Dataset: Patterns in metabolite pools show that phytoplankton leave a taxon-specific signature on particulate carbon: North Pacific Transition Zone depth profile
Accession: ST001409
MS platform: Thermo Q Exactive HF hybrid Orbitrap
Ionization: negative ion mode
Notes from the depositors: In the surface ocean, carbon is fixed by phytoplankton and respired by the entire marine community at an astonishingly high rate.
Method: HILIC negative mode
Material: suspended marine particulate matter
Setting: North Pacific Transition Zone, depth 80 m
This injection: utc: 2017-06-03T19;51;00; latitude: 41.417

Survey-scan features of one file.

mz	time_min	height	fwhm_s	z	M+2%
96.969	0.09	2.1e7	5	-	-
80.964	0.09	1.0e7	5	-	-
98.966	0.09	8.2e6	5	-	-
82.953	0.09	7.1e6	5	-	-
112.985	0.09	2.2e6	5	-	-
86.024	0.09	6.6e5	11	-	-
72.008	0.09	4.6e5	5	-	-
68.013	0.09	4.2e5	6	-	-
61.987	0.13	6.9e7	5	-	-
116.928	0.13	6.6e7	6	-	-
99.925	0.13	2.1e6	6	-	-
96.959	0.14	4.2e6	9	-	-
60.008	0.16	3.5e6	3	-	-
60.983	0.16	7.1e5	8	-	-
249.977	0.16	4.7e5	96	-	-
60.870	0.19	6.7e5	7	-	-
88.003	0.19	4.4e5	18	-	-
60.008	0.22	3.7e6	7	-	-
60.983	0.24	1.2e6	5	-	-
60.008	0.34	3.1e6	51	1	-
61.018	0.34	4.7e5	9	-	-
60.870	0.38	7.9e5	6	-	-
96.969	0.39	3.2e6	18	-	-
60.983	0.42	9.7e5	13	-	-
114.935	0.45	2.8e6	23	-	-
103.039	0.50	1.3e6	26	-	-
61.115	0.51	8.6e5	13	-	-
87.044	0.54	6.3e5	127	-	-
116.928	0.56	1.4e6	46	-	-
106.040	0.59	1.8e6	5	-	-
114.935	0.62	2.8e6	12	-	-
60.983	0.65	1.0e6	9	-	-
255.233	0.67	1.4e6	448	-	-
156.012	0.73	2.5e6	560	-	-
106.040	0.74	2.1e6	4	-	-
83.024	0.74	9.6e5	9	-	-
107.035	0.74	4.3e5	4	-	-
94.980	0.82	2.1e6	58	-	-
60.967	0.84	1.4e6	7	-	-
61.017	0.84	1.0e6	16	-	-
61.018	0.85	4.3e5	12	-	-
214.071	0.90	6.7e5	303	-	-
167.057	0.91	6.9e5	540	-	-
212.075	0.93	1.3e7	542	-	-
106.040	0.99	1.5e6	4	-	-
60.983	1.02	1.0e6	16	-	-
213.078	1.06	1.5e6	520	-	-
106.040	1.08	2.3e6	3	-	-
107.035	1.08	6.6e5	7	-	-
106.040	1.20	2.7e6	4	-	-
83.024	1.20	9.6e5	4	-	-
107.035	1.20	5.6e5	3	-	-
109.040	1.20	5.5e5	4	-	-
60.983	1.26	9.3e5	6	-	-
60.869	1.29	7.8e5	5	-	-
60.870	1.37	6.8e5	11	-	-
60.983	1.40	1.0e6	8	-	-
135.944	1.40	4.3e5	149	-	-
106.040	1.46	1.8e6	3	-	-
60.983	1.51	9.4e5	8	-	-
293.176	1.57	4.8e5	6	-	-
106.040	1.60	1.4e6	6	-	-
83.024	1.60	8.7e5	7	-	-
162.982	1.63	7.1e5	4	-	-
186.154	1.64	1.3e6	5	-	-
171.139	1.64	1.1e6	7	1	-
157.123	1.69	3.6e6	5	1	-
96.969	1.69	2.8e6	68	-	-
172.139	1.69	2.6e6	5	1	-
372.245	1.69	4.7e5	5	-	-
106.040	1.72	1.7e6	4	-	-
60.870	1.72	6.8e5	28	-	-
103.039	1.75	1.3e6	78	-	-
60.982	1.75	8.3e5	6	-	-
143.107	1.77	1.6e6	4	1	-
356.250	1.77	6.0e5	6	-	-
207.103	1.77	4.5e5	5	-	-
60.983	1.80	1.1e6	11	-	-
94.980	1.94	2.1e6	13	-	-
129.091	1.94	8.4e5	5	-	-
242.176	1.94	4.7e5	5	-	-
283.265	1.95	1.3e6	414	-	-
60.983	1.95	1.1e6	12	-	-
60.870	1.97	6.9e5	18	-	-
61.002	1.97	4.4e5	11	-	-
383.097	2.04	6.2e5	6	-	-
61.002	2.11	8.7e5	5	-	-
115.075	2.15	3.7e6	5	1	-
94.980	2.15	2.3e6	31	-	-
138.019	2.15	4.9e5	6	-	-
114.935	2.17	3.1e6	47	-	-
106.040	2.23	2.5e6	5	-	-
60.870	2.23	6.5e5	15	-	-
91.021	2.26	6.0e6	5	-	-
93.000	2.26	4.2e5	5	-	-
163.076	2.27	5.3e5	12	-	-
199.097	2.27	4.8e5	11	-	-
139.006	2.29	5.4e5	5	-	-
237.125	2.30	1.1e6	6	1	-
101.060	2.32	1.5e6	4	-	-
106.040	2.33	2.9e6	4	-	-
103.039	2.33	2.1e6	32	-	-
83.024	2.33	1.1e6	4	-	-
107.035	2.33	8.0e5	4	-	-
109.040	2.33	6.7e5	4	-	-
82.040	2.33	5.0e5	4	-	-
209.046	2.33	4.9e5	5	-	-
132.056	2.33	4.5e5	7	-	-
61.001	2.35	8.3e5	10	-	-
74.993	2.35	5.8e5	20	-	-
60.983	2.41	1.0e6	21	-	-
87.044	2.41	5.8e5	40	-	-
166.054	2.44	1.1e7	545	-	-
114.935	2.44	1.7e6	6	-	-
61.017	2.44	1.1e6	7	-	-
75.008	2.50	8.8e5	67	-	-
107.035	2.51	4.8e5	5	-	-
106.040	2.53	2.7e6	4	-	-
114.935	2.53	2.0e6	5	-	-
83.024	2.53	1.3e6	5	-	-
60.982	2.53	1.0e6	7	-	-
61.002	2.53	7.3e5	8	-	-
109.040	2.53	5.0e5	5	-	-
60.008	2.56	2.4e6	5	-	-
114.935	2.61	2.2e6	9	-	-
94.980	2.62	2.1e6	32	-	-
60.870	2.65	6.3e5	13	-	-
103.039	2.67	1.2e6	6	-	-
60.008	2.68	2.7e6	36	1	-
106.040	2.71	3.0e6	4	-	-
103.039	2.71	1.4e6	58	1	-
107.035	2.71	7.3e5	5	-	-
109.040	2.71	5.8e5	5	-	-
132.056	2.71	5.0e5	5	-	-
114.935	2.76	2.5e6	5	-	-
61.017	2.79	9.9e5	9	-	-
124.990	2.88	1.3e6	12	-	-
60.870	2.94	6.0e5	14	-	-
121.029	2.94	5.7e5	44	-	-
116.934	3.02	1.5e6	40	-	-
60.967	3.02	1.3e6	16	-	-
60.983	3.08	1.2e6	8	-	-
61.017	3.09	1.0e6	16	-	-
106.040	3.12	1.6e6	9	-	-
60.870	3.12	5.5e5	4	-	-
94.980	3.15	2.1e6	16	-	-
61.001	3.17	8.1e5	3	-	-
83.024	3.18	1.3e6	4	-	-
60.008	3.23	1.8e6	28	1	-
61.017	3.24	6.1e5	26	-	-
60.870	3.27	5.7e5	11	-	-
123.901	3.32	6.7e5	54	-	-
337.907	3.33	2.8e6	57	1	-
203.869	3.33	6.2e5	11	-	-
114.935	3.35	4.9e6	39	1	48
205.867	3.35	5.7e5	13	-	-
339.905	3.40	1.3e6	56	-	-
60.967	3.41	1.5e6	7	-	-
61.017	3.41	1.2e6	5	-	-
94.980	3.47	2.0e6	22	-	-
60.982	3.49	1.1e6	5	-	-
106.040	3.55	1.2e6	4	-	-
137.035	3.61	5.1e5	29	-	-
106.040	3.62	1.5e6	6	-	-
169.069	3.64	4.7e5	6	-	-
60.983	3.78	1.1e6	14	-	-
60.870	3.82	7.4e5	11	-	-
60.967	3.91	1.3e6	8	-	-
60.983	3.99	1.0e6	12	-	-
106.040	4.05	2.3e6	6	-	-
107.035	4.05	5.7e5	5	-	-
60.870	4.05	5.0e5	8	-	-
61.017	4.11	9.1e5	8	-	-
60.983	4.19	9.6e5	9	-	-
249.977	4.42	4.8e5	224	-	-
60.967	4.43	1.1e6	7	-	-
60.983	4.45	8.2e5	5	-	-
248.974	4.51	2.2e7	478	-	-
94.980	4.63	2.3e6	20	-	-
60.983	4.65	1.0e6	9	-	-
60.967	4.65	8.8e5	9	-	-
83.024	4.71	6.4e5	7	-	-
106.040	4.74	1.7e6	5	-	-
107.035	4.74	4.2e5	7	-	-
60.870	4.80	7.0e5	6	-	-
61.115	4.82	7.2e5	28	-	-
61.987	4.85	3.2e6	10	-	-
61.001	4.86	1.1e6	50	-	-
126.904	4.89	9.6e6	10	-	-
60.983	4.89	1.0e6	5	-	-
106.040	4.96	1.3e6	5	-	-
94.980	4.97	2.5e6	24	-	-
60.967	4.99	1.0e6	20	-	-
61.987	5.02	1.5e7	13	-	-
209.949	5.03	9.2e5	9	1	15
60.983	5.03	8.4e5	10	-	-
106.040	5.05	1.8e6	4	-	-
61.017	5.05	5.9e5	5	-	-
60.983	5.28	1.1e6	12	-	-
180.094	5.28	4.4e5	27	-	-
